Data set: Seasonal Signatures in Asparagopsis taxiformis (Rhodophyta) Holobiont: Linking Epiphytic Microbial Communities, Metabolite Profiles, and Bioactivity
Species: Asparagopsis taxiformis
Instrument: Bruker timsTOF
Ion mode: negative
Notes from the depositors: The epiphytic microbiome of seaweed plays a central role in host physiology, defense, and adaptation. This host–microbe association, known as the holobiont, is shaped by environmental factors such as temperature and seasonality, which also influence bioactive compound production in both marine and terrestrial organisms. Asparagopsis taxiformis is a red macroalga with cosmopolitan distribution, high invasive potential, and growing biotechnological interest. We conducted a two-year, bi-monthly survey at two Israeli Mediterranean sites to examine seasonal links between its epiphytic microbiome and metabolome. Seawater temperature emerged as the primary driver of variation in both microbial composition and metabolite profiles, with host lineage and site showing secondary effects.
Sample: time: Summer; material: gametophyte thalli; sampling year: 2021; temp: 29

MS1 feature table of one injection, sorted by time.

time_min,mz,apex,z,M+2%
11.05,613.329,2.1e3,-,-
11.05,288.779,1.9e3,-,-
11.05,920.463,1.5e3,-,-
11.05,680.477,1.4e3,-,-
11.08,855.581,4.4e3,-,-
11.08,485.270,3.3e3,-,-
11.08,727.562,2.5e3,-,-
11.08,127.001,2.4e3,-,-
11.08,909.433,2.3e3,-,-
11.08,421.149,1.9e3,-,-
11.08,536.383,1.8e3,-,-
11.08,805.516,1.4e3,-,-
11.11,643.276,4.6e3,1,59
11.11,835.521,3.9e3,-,-
11.11,581.257,3.8e3,-,-
11.11,380.714,3.6e3,-,-
11.11,689.503,2.8e3,-,-
11.11,623.227,2.4e3,-,-
11.11,845.637,2.2e3,1,-
11.11,174.841,2.1e3,-,-
11.11,957.578,2.0e3,-,-
11.14,722.495,4.0e3,-,-
11.14,395.353,3.5e3,-,-
11.14,759.617,3.1e3,-,-
11.17,761.532,5.2e3,1,-
11.17,799.228,4.2e3,-,-
11.17,485.364,3.8e3,-,-
11.17,578.478,3.6e3,-,-
11.17,919.457,3.5e3,-,-
11.17,442.856,3.3e3,-,-
11.17,641.278,2.6e3,-,-
11.17,809.258,2.2e3,-,-
11.17,801.227,2.1e3,-,-
11.17,828.511,2.0e3,-,-
11.17,682.533,2.0e3,-,-
11.17,393.374,1.7e3,-,-
11.17,517.404,1.5e3,-,-
11.20,874.716,4.1e3,1,-
11.20,797.231,3.0e3,1,-
11.20,641.458,2.2e3,-,-
